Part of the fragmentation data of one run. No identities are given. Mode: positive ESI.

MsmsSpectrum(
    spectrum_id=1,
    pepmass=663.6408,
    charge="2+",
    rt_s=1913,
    msms=[
    (57.0699,8),
    (100.1118,41),
    (117.1388,7),
    (327.0793,4),
    (364.3555,16),
    (381.3831,71),
    (383.1411,17),
    (383.3995,4),
    (439.2030,45),
    (495.2654,100),
    (551.3290,42),
    (607.3858,9),
    (645.6269,18)
]
)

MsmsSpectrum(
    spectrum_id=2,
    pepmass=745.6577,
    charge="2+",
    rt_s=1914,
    msms=[
    (60.0809,12),
    (105.0698,37),
    (117.0698,13),
    (122.0964,8),
    (131.0854,16),
    (145.1012,7),
    (355.2971,14),
    (367.2971,9),
    (384.3256,100),
    (385.3283,33),
    (386.3419,40),
    (387.3442,45),
    (401.3523,81),
    (402.3554,12),
    (403.3676,11),
    (404.3709,11),
    (665.5999,22),
    (668.6132,9)
]
)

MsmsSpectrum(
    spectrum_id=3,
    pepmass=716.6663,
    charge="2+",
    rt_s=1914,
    msms=[
    (60.0809,6),
    (105.0698,56),
    (117.0699,9),
    (122.0962,10),
    (131.0856,12),
    (145.1013,7),
    (355.2989,9),
    (358.3102,26),
    (372.3271,4),
    (375.3371,6),
    (384.3257,64),
    (386.3412,100),
    (387.3450,5),
    (401.3520,34),
    (403.3668,25),
    (667.6114,8)
]
)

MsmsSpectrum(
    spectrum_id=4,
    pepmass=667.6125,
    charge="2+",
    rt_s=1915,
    msms=[
    (100.1119,48),
    (101.1151,17),
    (105.0698,83),
    (117.0697,13),
    (117.1385,12),
    (131.0857,15),
    (355.2994,10),
    (365.3588,8),
    (366.3676,8),
    (367.3736,8),
    (381.3826,14),
    (382.3863,31),
    (383.3921,30),
    (384.3259,47),
    (384.4011,29),
    (385.4055,18),
    (386.3409,100),
    (649.6491,38)
]
)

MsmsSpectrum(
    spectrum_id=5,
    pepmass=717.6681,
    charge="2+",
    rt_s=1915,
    msms=[
    (105.0698,94),
    (117.0695,14),
    (122.0964,17),
    (131.0854,28),
    (145.1009,10),
    (355.2976,16),
    (372.3260,25),
    (382.3101,28),
    (384.3256,100),
    (385.3294,22),
    (386.3412,27),
    (387.3448,36),
    (399.3353,20),
    (400.3210,20),
    (401.3524,39),
    (402.3564,12),
    (417.3464,33),
    (663.5767,9)
]
)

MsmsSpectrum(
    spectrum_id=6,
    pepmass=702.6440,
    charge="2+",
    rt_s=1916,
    msms=[
    (105.0698,31),
    (106.0731,6),
    (117.0697,15),
    (122.0962,5),
    (131.0854,21),
    (132.0889,6),
    (145.1009,8),
    (187.1478,4),
    (355.2984,13),
    (356.3018,13),
    (358.3101,8),
    (367.2993,5),
    (368.3019,5),
    (384.3253,71),
    (385.3286,100),
    (401.3523,32),
    (402.3554,42),
    (666.6015,13)
]
)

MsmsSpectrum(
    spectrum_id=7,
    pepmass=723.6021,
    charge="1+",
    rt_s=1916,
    msms=[
    (59.0494,3),
    (59.0605,4),
    (91.9976,3),
    (253.7996,1),
    (364.3929,1),
    (429.2055,1),
    (484.7096,2),
    (505.2144,1),
    (723.5995,100)
]
)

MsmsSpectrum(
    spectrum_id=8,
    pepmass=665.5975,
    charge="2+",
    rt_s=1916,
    msms=[
    (83.0855,5),
    (100.1119,100),
    (117.1384,19),
    (364.3566,26),
    (366.3721,26),
    (381.3831,99),
    (383.3989,96),
    (647.6439,66)
]
)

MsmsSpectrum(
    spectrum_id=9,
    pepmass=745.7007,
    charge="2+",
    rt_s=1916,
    msms=[
    (60.0809,8),
    (105.0698,41),
    (106.0732,7),
    (117.0700,11),
    (122.0963,7),
    (131.0851,16),
    (145.1011,8),
    (355.3008,12),
    (367.3003,5),
    (384.3254,100),
    (385.3285,23),
    (386.3408,32),
    (387.3443,38),
    (401.3526,60),
    (402.3553,10),
    (403.3658,7),
    (404.3705,11),
    (665.5971,17)
]
)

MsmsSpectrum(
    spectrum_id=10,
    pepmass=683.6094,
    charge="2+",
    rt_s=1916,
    msms=[
    (83.0854,7),
    (100.1120,60),
    (101.1152,21),
    (105.0697,35),
    (117.0697,20),
    (117.1386,11),
    (131.0854,23),
    (145.1010,11),
    (355.2989,15),
    (364.3573,9),
    (365.3603,20),
    (366.3625,12),
    (381.3831,44),
    (382.3864,90),
    (383.3900,59),
    (384.3253,100),
    (401.3516,27),
    (647.6343,75)
]
)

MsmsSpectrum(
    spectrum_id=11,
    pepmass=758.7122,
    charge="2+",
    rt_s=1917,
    msms=[
    (58.0653,8),
    (74.0964,100),
    (105.0698,25),
    (117.0697,7),
    (131.0854,7),
    (355.2983,7),
    (384.3254,45),
    (386.3423,13),
    (401.3531,26),
    (414.3723,37),
    (431.4010,6)
]
)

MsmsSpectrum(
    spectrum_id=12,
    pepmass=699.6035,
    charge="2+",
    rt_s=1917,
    msms=[
    (105.0697,63),
    (117.0699,14),
    (122.0962,9),
    (131.0856,20),
    (143.0850,6),
    (145.1012,6),
    (215.1813,5),
    (355.2986,10),
    (367.2941,5),
    (382.3097,30),
    (384.3253,100),
    (399.3354,27),
    (400.3128,7),
    (400.3630,19),
    (401.3516,40),
    (417.3460,14),
    (663.5832,11),
    (681.5887,5)
]
)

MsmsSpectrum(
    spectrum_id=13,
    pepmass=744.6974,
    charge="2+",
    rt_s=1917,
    msms=[
    (59.0605,11),
    (60.0557,6),
    (60.0810,13),
    (105.0698,44),
    (117.0697,10),
    (122.0964,7),
    (131.0854,12),
    (355.2996,9),
    (384.3256,66),
    (386.3410,100),
    (399.3356,5),
    (401.3525,32),
    (403.3670,23),
    (667.6113,7)
]
)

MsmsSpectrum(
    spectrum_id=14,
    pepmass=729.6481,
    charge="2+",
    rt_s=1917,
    msms=[
    (95.0855,5),
    (105.0697,52),
    (117.0699,24),
    (122.0961,10),
    (131.0853,31),
    (145.1008,15),
    (173.1326,5),
    (355.2974,10),
    (383.3294,12),
    (384.3256,100),
    (385.3288,17),
    (386.3411,44),
    (387.3445,8),
    (401.3520,44),
    (403.3670,8),
    (412.3572,57),
    (429.3843,24),
    (693.6265,8)
]
)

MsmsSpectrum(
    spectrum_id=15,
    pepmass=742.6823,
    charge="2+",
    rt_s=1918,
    msms=[
    (58.0653,81),
    (60.0558,7),
    (74.0963,16),
    (105.0697,51),
    (117.8133,7),
    (128.2881,6),
    (131.0855,8),
    (160.9892,6),
    (355.2963,11),
    (384.3263,67),
    (386.3410,100),
    (400.7520,7),
    (401.3515,23),
    (403.3677,18),
    (414.3716,13),
    (420.0650,7),
    (506.0104,6),
    (750.8533,8)
]
)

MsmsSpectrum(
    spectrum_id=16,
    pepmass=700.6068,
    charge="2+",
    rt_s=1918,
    msms=[
    (105.0698,100),
    (106.0731,16),
    (117.0699,10),
    (122.0963,21),
    (131.0852,26),
    (143.0159,21),
    (145.1017,10),
    (355.2997,10),
    (382.3086,16),
    (383.3137,18),
    (384.3274,60),
    (385.3286,51),
    (386.3410,51),
    (399.3379,16),
    (400.3206,14),
    (401.3536,25),
    (402.3590,12),
    (664.5782,9)
]
)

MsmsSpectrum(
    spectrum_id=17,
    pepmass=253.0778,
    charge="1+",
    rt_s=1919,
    msms=[
    (108.9264,100),
    (126.9370,24),
    (132.9628,29),
    (150.9732,7),
    (168.9838,84),
    (211.0305,12)
]
)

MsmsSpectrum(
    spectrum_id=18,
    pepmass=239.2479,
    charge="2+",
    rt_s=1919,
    msms=[
    (75.1209,1),
    (89.0596,4),
    (96.8773,1),
    (103.0526,1),
    (116.9679,5),
    (117.9711,2),
    (124.5974,1),
    (130.1592,1),
    (131.7612,1),
    (133.0857,1),
    (156.7862,1),
    (157.1698,9),
    (184.7933,1),
    (196.0391,1),
    (197.0412,4),
    (239.2478,100),
    (248.8962,1),
    (250.8561,1)
]
)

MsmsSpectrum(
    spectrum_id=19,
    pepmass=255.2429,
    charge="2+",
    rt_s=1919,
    msms=[
    (57.0700,12),
    (130.1590,100),
    (156.1384,9),
    (255.2428,34)
]
)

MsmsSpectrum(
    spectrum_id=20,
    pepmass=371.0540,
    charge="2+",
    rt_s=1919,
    msms=[
    (57.0700,9),
    (71.0855,11),
    (101.0597,20),
    (111.0439,21),
    (116.9679,46),
    (129.0544,34),
    (147.0651,21),
    (195.0359,100),
    (268.9499,9),
    (310.9955,8),
    (325.3290,6),
    (329.0068,7)
]
)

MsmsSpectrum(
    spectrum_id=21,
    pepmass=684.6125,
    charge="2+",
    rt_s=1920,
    msms=[
    (100.1121,30),
    (101.1152,11),
    (105.0698,57),
    (117.0696,29),
    (131.0856,32),
    (132.0887,13),
    (355.2986,13),
    (356.3016,12),
    (381.3850,18),
    (382.3866,34),
    (383.3898,37),
    (384.3257,83),
    (384.3925,17),
    (385.3294,100),
    (386.3420,16),
    (401.3525,22),
    (402.3558,32),
    (648.6385,44)
]
)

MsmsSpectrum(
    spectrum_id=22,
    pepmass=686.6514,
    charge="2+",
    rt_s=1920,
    msms=[
    (105.0698,95),
    (106.0732,14),
    (117.0696,13),
    (122.0964,8),
    (131.0855,17),
    (132.0889,7),
    (145.1010,6),
    (355.2977,6),
    (356.3024,9),
    (384.3255,37),
    (385.3286,50),
    (386.3409,92),
    (387.3444,100),
    (401.3545,8),
    (402.3551,17),
    (403.3673,12),
    (404.3719,15)
]
)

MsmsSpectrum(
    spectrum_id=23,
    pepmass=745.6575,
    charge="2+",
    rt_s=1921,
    msms=[
    (60.0809,12),
    (105.0697,37),
    (106.0732,7),
    (117.0694,10),
    (122.0960,9),
    (131.0854,15),
    (145.1010,8),
    (355.2976,12),
    (384.3253,100),
    (385.3294,28),
    (386.3409,29),
    (387.3456,35),
    (401.3517,61),
    (402.3572,14),
    (403.3668,6),
    (404.3696,9),
    (665.5983,19),
    (668.6097,7)
]
)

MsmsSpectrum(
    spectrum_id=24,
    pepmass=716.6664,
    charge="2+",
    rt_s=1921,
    msms=[
    (105.0697,51),
    (117.0696,11),
    (122.0962,7),
    (131.0856,11),
    (145.1011,6),
    (355.2987,9),
    (358.3100,18),
    (372.3255,6),
    (375.3360,8),
    (384.3257,69),
    (386.3411,100),
    (387.3434,6),
    (388.3475,4),
    (401.3522,26),
    (403.3672,22),
    (667.6147,10)
]
)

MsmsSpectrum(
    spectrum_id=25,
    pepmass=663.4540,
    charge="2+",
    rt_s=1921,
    msms=[
    (57.0700,5),
    (100.1119,33),
    (117.1385,11),
    (327.0762,7),
    (364.3581,16),
    (381.3832,61),
    (383.1404,23),
    (439.2023,55),
    (495.2654,100),
    (551.3284,42),
    (607.3893,11),
    (645.6274,18)
]
)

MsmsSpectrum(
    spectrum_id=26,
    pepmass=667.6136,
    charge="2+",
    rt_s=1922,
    msms=[
    (100.1119,47),
    (101.1150,14),
    (105.0698,95),
    (117.0697,10),
    (117.1386,8),
    (131.0854,19),
    (355.2987,10),
    (365.3596,6),
    (366.3688,7),
    (367.3733,8),
    (381.3835,18),
    (382.3868,29),
    (383.3931,27),
    (384.3261,46),
    (384.4015,35),
    (385.4054,21),
    (386.3411,100),
    (649.6518,50)
]
)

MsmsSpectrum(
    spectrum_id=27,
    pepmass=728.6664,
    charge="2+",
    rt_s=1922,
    msms=[
    (60.0809,5),
    (105.0698,43),
    (117.0696,14),
    (122.0967,7),
    (131.0852,22),
    (145.1009,9),
    (151.0460,6),
    (313.4174,5),
    (355.3007,8),
    (367.3007,7),
    (382.3869,5),
    (384.3257,100),
    (386.3416,38),
    (386.5655,6),
    (401.3518,47),
    (403.3682,13),
    (440.4785,5),
    (665.5934,8)
]
)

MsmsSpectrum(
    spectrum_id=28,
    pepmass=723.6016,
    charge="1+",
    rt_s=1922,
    msms=[
    (57.0641,1),
    (59.0492,2),
    (59.0605,3),
    (564.0843,1),
    (723.6001,100)
]
)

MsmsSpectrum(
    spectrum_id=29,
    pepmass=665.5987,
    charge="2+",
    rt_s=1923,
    msms=[
    (100.1120,91),
    (117.1386,20),
    (364.3566,26),
    (366.3725,26),
    (381.3832,94),
    (383.3989,100),
    (647.6437,64)
]
)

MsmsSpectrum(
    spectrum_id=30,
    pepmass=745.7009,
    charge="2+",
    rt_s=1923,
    msms=[
    (60.0810,13),
    (105.0697,44),
    (106.0731,5),
    (117.0697,15),
    (122.0960,8),
    (131.0856,16),
    (145.1011,5),
    (355.3006,12),
    (384.3256,100),
    (385.3297,26),
    (386.3410,28),
    (387.3448,39),
    (401.3528,58),
    (402.3531,14),
    (403.3670,9),
    (404.3702,10),
    (665.5973,19),
    (668.6114,7)
]
)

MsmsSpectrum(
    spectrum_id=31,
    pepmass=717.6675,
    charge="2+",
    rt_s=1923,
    msms=[
    (105.0698,95),
    (117.0697,22),
    (122.0963,19),
    (131.0854,25),
    (145.1009,11),
    (355.3003,13),
    (359.3128,10),
    (372.3265,28),
    (382.3092,23),
    (384.3256,100),
    (385.3284,28),
    (386.3416,25),
    (387.3441,38),
    (399.3365,21),
    (400.3205,16),
    (401.3519,41),
    (402.3577,13),
    (417.3473,32)
]
)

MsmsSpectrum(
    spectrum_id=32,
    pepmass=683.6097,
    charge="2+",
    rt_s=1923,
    msms=[
    (100.1120,68),
    (101.1154,20),
    (105.0698,40),
    (117.0699,22),
    (117.1386,15),
    (131.0855,27),
    (145.1015,12),
    (355.2994,18),
    (364.3562,10),
    (365.3598,20),
    (366.3625,15),
    (367.2991,6),
    (381.3837,46),
    (382.3870,91),
    (383.3900,59),
    (384.3255,100),
    (401.3528,27),
    (647.6356,73)
]
)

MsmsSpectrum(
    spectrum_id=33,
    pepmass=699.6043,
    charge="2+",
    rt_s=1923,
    msms=[
    (105.0003,11),
    (105.0698,95),
    (117.0700,20),
    (122.0960,19),
    (131.0854,24),
    (145.1012,11),
    (355.2990,18),
    (365.2829,8),
    (367.2976,8),
    (382.3091,41),
    (384.3258,100),
    (399.3366,32),
    (400.3126,9),
    (400.3637,26),
    (401.3518,47),
    (417.3428,20),
    (663.5847,10),
    (681.5910,9)
]
)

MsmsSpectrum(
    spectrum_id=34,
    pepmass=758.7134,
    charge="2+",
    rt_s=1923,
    msms=[
    (58.0653,8),
    (74.0964,100),
    (105.0697,26),
    (117.0697,5),
    (122.0965,6),
    (131.0854,7),
    (384.3257,42),
    (386.3415,12),
    (401.3524,23),
    (414.3726,37),
    (431.3990,7),
    (665.5932,4)
]
)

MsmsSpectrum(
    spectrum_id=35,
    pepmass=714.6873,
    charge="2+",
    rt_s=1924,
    msms=[
    (105.0699,59),
    (117.0700,6),
    (122.0963,8),
    (131.0853,7),
    (358.3100,5),
    (384.3256,18),
    (385.3276,15),
    (386.2907,5),
    (386.3411,100),
    (387.3452,6),
    (401.3498,8),
    (402.3568,4),
    (403.3655,15),
    (414.3735,30),
    (415.3754,40)
]
)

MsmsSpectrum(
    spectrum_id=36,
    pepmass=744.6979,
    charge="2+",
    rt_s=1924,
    msms=[
    (59.0606,11),
    (60.0557,6),
    (60.0809,14),
    (105.0698,43),
    (117.0697,10),
    (122.0964,6),
    (131.0853,13),
    (145.1006,5),
    (355.2993,10),
    (367.2982,5),
    (384.3255,71),
    (386.3409,100),
    (401.3520,35),
    (403.3677,27),
    (667.6074,9)
]
)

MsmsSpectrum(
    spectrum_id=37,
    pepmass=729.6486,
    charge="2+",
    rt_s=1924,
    msms=[
    (105.0698,53),
    (117.0697,29),
    (122.0964,8),
    (131.0854,35),
    (145.1008,15),
    (355.2985,15),
    (367.2989,7),
    (383.3300,9),
    (384.3258,100),
    (385.3290,12),
    (386.3408,38),
    (387.3432,8),
    (401.3519,48),
    (402.3537,8),
    (403.3654,9),
    (412.3571,63),
    (429.3829,28),
    (693.6284,9)
]
)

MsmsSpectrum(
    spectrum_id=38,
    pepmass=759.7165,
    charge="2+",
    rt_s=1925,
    msms=[
    (58.0651,6),
    (59.0605,100),
    (74.0963,84),
    (75.0998,8),
    (97.0759,6),
    (105.0696,18),
    (117.0699,5),
    (137.2785,4),
    (356.2995,7),
    (384.3247,21),
    (385.3297,17),
    (386.3405,9),
    (401.3511,14),
    (402.3561,10),
    (414.3705,11),
    (415.3763,12),
    (593.8312,4),
    (731.1534,4)
]
)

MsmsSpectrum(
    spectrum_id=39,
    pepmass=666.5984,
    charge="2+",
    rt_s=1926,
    msms=[
    (83.0855,7),
    (100.1119,100),
    (101.1152,14),
    (117.1385,24),
    (364.3560,11),
    (365.3602,19),
    (366.3723,12),
    (367.3761,15),
    (381.3835,51),
    (382.3867,72),
    (383.3989,50),
    (384.4021,69),
    (648.6473,76)
]
)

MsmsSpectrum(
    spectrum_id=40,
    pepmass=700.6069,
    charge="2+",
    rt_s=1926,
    msms=[
    (105.0697,100),
    (106.0732,11),
    (117.0697,20),
    (122.0964,13),
    (131.0854,25),
    (143.0162,16),
    (215.1785,11),
    (355.2998,13),
    (382.3088,18),
    (383.3122,23),
    (384.3261,81),
    (385.3270,64),
    (386.3404,66),
    (399.3362,12),
    (400.3471,12),
    (401.3577,41),
    (402.3559,21),
    (417.3455,15)
]
)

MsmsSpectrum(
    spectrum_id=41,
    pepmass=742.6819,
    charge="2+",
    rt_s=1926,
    msms=[
    (58.0653,99),
    (71.6090,6),
    (74.0964,23),
    (77.3953,6),
    (80.1103,6),
    (93.4366,7),
    (105.0699,39),
    (116.0985,6),
    (117.0695,6),
    (118.0010,6),
    (223.5243,7),
    (344.5036,7),
    (369.5070,8),
    (384.3251,69),
    (386.3415,100),
    (401.3518,43),
    (403.3694,23),
    (484.4124,8)
]
)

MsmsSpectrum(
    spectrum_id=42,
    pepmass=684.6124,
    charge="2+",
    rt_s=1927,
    msms=[
    (100.1118,24),
    (101.1154,12),
    (105.0697,55),
    (106.0731,10),
    (117.0698,26),
    (131.0853,27),
    (145.1010,11),
    (355.2986,9),
    (356.3014,14),
    (382.3864,27),
    (383.3885,31),
    (384.3250,75),
    (384.3914,16),
    (385.3289,100),
    (386.3417,13),
    (401.3519,20),
    (402.3560,29),
    (648.6373,42)
]
)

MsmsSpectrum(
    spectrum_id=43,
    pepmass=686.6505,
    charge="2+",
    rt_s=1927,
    msms=[
    (105.0697,85),
    (106.0730,15),
    (117.0698,12),
    (122.0962,11),
    (131.0853,14),
    (145.1013,6),
    (355.2997,6),
    (356.3044,6),
    (384.3257,35),
    (385.3288,53),
    (386.3407,78),
    (387.3444,100),
    (401.3532,11),
    (402.3546,15),
    (403.3679,11),
    (404.3706,16),
    (668.6128,5)
]
)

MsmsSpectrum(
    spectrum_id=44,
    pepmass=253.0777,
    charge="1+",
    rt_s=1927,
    msms=[
    (108.9264,100),
    (126.9369,27),
    (132.9628,31),
    (150.9730,6),
    (168.9838,78),
    (211.0309,10)
]
)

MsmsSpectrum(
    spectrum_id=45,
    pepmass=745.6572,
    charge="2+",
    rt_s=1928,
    msms=[
    (60.0809,11),
    (105.0699,40),
    (117.0695,13),
    (122.0963,6),
    (131.0853,17),
    (145.1009,6),
    (355.2983,12),
    (367.2978,6),
    (384.3257,100),
    (385.3281,30),
    (386.3408,39),
    (387.3449,45),
    (401.3514,61),
    (402.3566,14),
    (403.3678,9),
    (404.3701,10),
    (665.5983,19),
    (668.6097,6)
]
)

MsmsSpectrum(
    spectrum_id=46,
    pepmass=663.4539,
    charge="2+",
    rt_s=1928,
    msms=[
    (57.0700,6),
    (83.0855,5),
    (100.1120,33),
    (117.1383,4),
    (327.0781,5),
    (364.3558,18),
    (381.3829,60),
    (383.1387,22),
    (439.2021,60),
    (495.2652,100),
    (551.3271,49),
    (607.3889,11),
    (645.6259,25)
]
)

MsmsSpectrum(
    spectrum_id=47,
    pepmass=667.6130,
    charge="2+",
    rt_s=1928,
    msms=[
    (100.1120,53),
    (101.1153,15),
    (105.0697,79),
    (117.0696,13),
    (117.1388,13),
    (122.0963,8),
    (131.0855,17),
    (145.1005,6),
    (367.2992,5),
    (367.3732,8),
    (381.3851,11),
    (382.3867,28),
    (383.3929,32),
    (384.3253,42),
    (384.4017,32),
    (385.4051,23),
    (386.3410,100),
    (649.6496,39)
]
)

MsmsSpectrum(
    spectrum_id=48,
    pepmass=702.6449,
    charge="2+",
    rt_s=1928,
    msms=[
    (105.0698,35),
    (106.0733,7),
    (117.0698,20),
    (122.0962,4),
    (131.0853,22),
    (132.0885,6),
    (145.1011,9),
    (159.1166,4),
    (187.1483,4),
    (355.2997,14),
    (356.3007,10),
    (358.3110,11),
    (368.3030,7),
    (384.3254,79),
    (385.3288,100),
    (401.3517,37),
    (402.3555,50),
    (666.6007,15)
]
)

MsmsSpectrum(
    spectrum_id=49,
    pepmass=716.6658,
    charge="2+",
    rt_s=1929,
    msms=[
    (60.0809,5),
    (91.9909,4),
    (105.0697,62),
    (117.0699,9),
    (122.0962,8),
    (131.0852,14),
    (145.1009,7),
    (355.2979,11),
    (358.3107,25),
    (372.3257,5),
    (375.3359,7),
    (384.3253,76),
    (386.3412,100),
    (387.3426,8),
    (388.3478,6),
    (401.3518,35),
    (403.3667,27),
    (667.6099,7)
]
)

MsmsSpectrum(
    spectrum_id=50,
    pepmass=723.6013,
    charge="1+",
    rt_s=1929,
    msms=[
    (59.0494,3),
    (59.0605,3),
    (60.0810,2),
    (117.0912,1),
    (143.8544,1),
    (381.3864,2),
    (495.2666,2),
    (651.2245,1),
    (695.8661,1),
    (696.0035,1),
    (723.5997,100)
]
)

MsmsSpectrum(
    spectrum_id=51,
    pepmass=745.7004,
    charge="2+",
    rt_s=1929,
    msms=[
    (60.0808,11),
    (105.0697,41),
    (106.0734,5),
    (117.0697,14),
    (122.0965,7),
    (131.0853,17),
    (145.1009,9),
    (355.2997,15),
    (384.3254,100),
    (385.3290,28),
    (386.3405,32),
    (387.3438,43),
    (401.3525,60),
    (402.3525,15),
    (403.3688,6),
    (404.3704,11),
    (665.5980,19),
    (668.6151,5)
]
)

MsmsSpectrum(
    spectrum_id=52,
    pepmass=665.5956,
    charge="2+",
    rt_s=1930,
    msms=[
    (83.0855,5),
    (100.1120,100),
    (117.1385,26),
    (364.3564,18),
    (366.3722,18),
    (381.3833,81),
    (383.3989,79),
    (647.6438,29)
]
)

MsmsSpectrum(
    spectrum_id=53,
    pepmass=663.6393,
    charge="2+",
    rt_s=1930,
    msms=[
    (57.0700,10),
    (100.1120,45),
    (117.1385,10),
    (364.3564,24),
    (381.3833,85),
    (383.1375,19),
    (439.2032,69),
    (495.2655,100),
    (551.3286,42),
    (607.3885,12),
    (645.6295,21)
]
)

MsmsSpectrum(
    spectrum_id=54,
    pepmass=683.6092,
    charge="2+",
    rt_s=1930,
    msms=[
    (95.0855,5),
    (100.1120,50),
    (101.1153,15),
    (105.0698,31),
    (117.0696,16),
    (117.1387,8),
    (131.0853,22),
    (145.1016,10),
    (355.2989,13),
    (364.3571,7),
    (365.3599,16),
    (366.3641,12),
    (381.3832,33),
    (382.3865,66),
    (383.3897,46),
    (384.3255,100),
    (401.3526,27),
    (647.6351,73)
]
)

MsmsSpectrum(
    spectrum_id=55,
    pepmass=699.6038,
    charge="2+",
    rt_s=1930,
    msms=[
    (69.0698,8),
    (105.0007,7),
    (105.0698,95),
    (117.0697,20),
    (120.0802,8),
    (122.0962,22),
    (131.0855,27),
    (143.0851,9),
    (145.1008,13),
    (355.3018,20),
    (382.3100,36),
    (384.3255,100),
    (399.3365,29),
    (400.3132,8),
    (400.3625,26),
    (401.3534,30),
    (417.3456,14),
    (663.5834,11)
]
)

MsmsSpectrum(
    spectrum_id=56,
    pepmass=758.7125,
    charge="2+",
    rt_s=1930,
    msms=[
    (58.0652,9),
    (74.0963,100),
    (105.0697,21),
    (117.0699,4),
    (122.0961,4),
    (131.0857,7),
    (355.2979,6),
    (384.3254,45),
    (386.3410,8),
    (401.3530,26),
    (414.3729,36),
    (431.3994,8),
    (698.0392,4)
]
)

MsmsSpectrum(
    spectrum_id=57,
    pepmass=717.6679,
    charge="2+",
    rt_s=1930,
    msms=[
    (105.0697,100),
    (117.0696,18),
    (122.0962,15),
    (131.0854,26),
    (145.1011,9),
    (355.2975,12),
    (372.3254,21),
    (382.3100,21),
    (384.3255,84),
    (385.3274,17),
    (386.3416,23),
    (387.3445,38),
    (399.3371,16),
    (400.3204,14),
    (401.3530,36),
    (402.3555,10),
    (404.3715,9),
    (417.3470,30)
]
)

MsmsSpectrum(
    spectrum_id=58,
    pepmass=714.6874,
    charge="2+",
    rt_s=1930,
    msms=[
    (58.0653,7),
    (105.0698,78),
    (106.0733,7),
    (117.0698,5),
    (122.0964,8),
    (131.0855,8),
    (355.2993,5),
    (358.3091,8),
    (384.3264,20),
    (385.3303,18),
    (386.3412,100),
    (387.3442,5),
    (401.3511,7),
    (403.3684,16),
    (414.3716,27),
    (415.3772,31)
]
)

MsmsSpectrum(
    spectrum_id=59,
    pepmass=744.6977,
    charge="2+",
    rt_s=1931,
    msms=[
    (59.0605,11),
    (60.0557,7),
    (60.0809,14),
    (105.0697,45),
    (117.0695,9),
    (122.0962,7),
    (131.0856,12),
    (145.1010,6),
    (355.2967,7),
    (367.2995,5),
    (384.3255,68),
    (386.3410,100),
    (401.3523,31),
    (403.3671,21),
    (667.6140,9)
]
)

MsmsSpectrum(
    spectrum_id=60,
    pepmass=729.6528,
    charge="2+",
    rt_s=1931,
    msms=[
    (105.0697,60),
    (117.0696,27),
    (122.0961,7),
    (131.0853,32),
    (143.0849,6),
    (145.1010,16),
    (355.2985,18),
    (383.3293,10),
    (384.3256,100),
    (385.3291,19),
    (386.3408,45),
    (387.3425,8),
    (401.3519,46),
    (402.3542,7),
    (403.3680,10),
    (412.3568,75),
    (429.3835,29),
    (693.6229,12)
]
)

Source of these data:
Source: Homo sapiens
Instrument: Thermo Q Exactive Orbitrap
Treatment: 13C3 serine tracer
Genotype: wild type
Material: lung cancer cells
Strain: A549
Method: reversed phase C30, positive mode
Time: 24 hours
Study: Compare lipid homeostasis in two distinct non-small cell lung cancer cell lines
